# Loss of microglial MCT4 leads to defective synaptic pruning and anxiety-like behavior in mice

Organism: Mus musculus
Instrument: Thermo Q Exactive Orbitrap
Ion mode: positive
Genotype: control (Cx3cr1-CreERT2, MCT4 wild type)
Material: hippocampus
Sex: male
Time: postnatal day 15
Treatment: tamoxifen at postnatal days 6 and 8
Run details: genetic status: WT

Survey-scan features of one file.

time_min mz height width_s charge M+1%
0.60 134.989 1.2e5 2 - -
0.60 154.486 1.1e5 5 - -
0.60 197.041 1.1e5 2 - -
0.60 369.924 1.1e5 2 - -
0.60 253.943 1.0e5 2 - -
0.60 214.918 9.9e4 3 - -
0.60 140.002 9.7e4 2 - -
0.60 174.025 9.5e4 2 - -
0.61 149.953 4.8e5 2 - -
0.61 186.981 2.7e5 5 - -
0.61 162.008 2.3e5 3 - -
0.61 91.524 2.2e5 2 - -
0.61 167.964 2.1e5 2 - -
0.61 92.541 2.1e5 2 - -
0.61 153.949 2.1e5 2 - -
0.61 111.541 2.0e5 3 - -
0.61 104.524 1.8e5 3 - -
0.61 289.927 1.3e5 5 - -
0.61 111.522 9.9e4 2 - -
0.61 174.160 9.8e4 1 - -
0.61 133.097 6.6e5 1 - -
0.61 112.555 5.1e5 2 - -
0.61 121.069 4.8e5 2 - -
0.61 215.088 4.7e5 1 - -
0.61 227.114 4.6e5 2 - -
0.61 129.102 4.4e5 1 - -
0.61 298.097 3.9e5 2 - -
0.61 198.088 3.7e5 1 - -
0.61 116.071 3.5e5 2 - -
0.61 200.076 2.5e5 1 - -
0.62 188.176 6.9e5 2 - -
0.62 161.129 3.7e5 3 - -
0.62 272.942 3.2e5 3 - -
0.62 152.947 3.0e5 2 - -
0.62 229.155 1.9e5 2 - -
0.62 209.946 1.8e5 2 - -
0.62 241.129 1.8e5 2 - -
0.62 177.996 1.6e5 2 - -
0.62 288.919 4.3e5 1 - -
0.62 220.935 3.7e5 1 - -
0.62 372.882 3.6e5 1 - -
0.62 200.041 3.5e5 2 - -
0.62 236.908 3.4e5 2 - -
0.62 440.869 2.9e5 1 - -
0.62 193.974 2.0e5 2 - -
0.62 185.069 1.7e5 1 - -
0.63 446.888 7.2e5 1 - -
0.63 336.843 6.2e5 2 - -
0.63 216.015 5.6e5 2 - -
0.63 223.025 5.3e5 1 - -
0.63 598.837 4.6e5 1 - -
0.63 456.843 4.4e5 1 - -
0.63 388.856 4.4e5 1 - -
0.63 352.816 4.0e5 1 - -
0.63 205.155 3.8e5 2 - -
0.63 472.818 3.7e5 1 - -
0.63 404.830 3.2e5 1 - -
0.63 197.101 3.2e5 2 - -
0.63 252.882 3.0e5 1 - -
0.63 488.791 2.9e5 1 - -
0.63 268.855 2.8e5 2 - -
0.63 514.875 2.8e5 1 - -
0.63 540.805 2.6e5 1 - -
0.63 556.779 2.4e5 1 - -
0.63 608.793 2.4e5 1 - -
0.63 524.831 2.3e5 1 - -
0.63 194.033 2.2e5 2 - -
0.63 246.181 2.1e5 2 - -
0.63 362.927 2.0e5 1 - -
0.63 65.061 1.6e5 2 - -
0.63 124.096 1.1e5 2 - -
0.63 213.075 4.7e5 2 - -
0.63 328.885 3.9e5 1 - -
0.63 235.057 3.5e5 2 - -
0.63 86.909 3.4e5 2 - -
0.63 108.949 3.3e5 1 - -
0.63 231.989 2.7e5 2 - -
0.63 201.089 2.7e5 2 - -
0.63 176.117 7.8e4 1 - -
0.64 237.972 2.5e5 2 - -
0.65 310.974 7.5e5 2 - -
0.65 473.945 5.7e5 2 - -
0.65 295.001 5.5e5 2 - -
0.65 207.998 4.8e5 3 - -
0.65 399.144 4.6e5 1 - -
0.65 369.026 4.5e5 1 - -
0.65 457.971 4.3e5 1 - -
0.65 224.027 3.9e5 1 - -
0.65 451.993 2.8e5 3 - -
0.65 120.966 2.3e5 3 - -
0.65 254.019 2.3e5 1 - -
0.65 150.113 2.2e5 1 - -
0.66 420.015 7.3e5 2 - -
0.66 140.506 6.8e5 1 - -
0.66 539.052 6.0e5 2 - -
0.66 223.075 5.9e5 2 - -
0.66 451.963 5.8e5 2 - -
0.66 231.065 5.4e5 2 - -
0.66 509.088 5.2e5 2 - -
0.66 347.044 4.8e5 2 - -
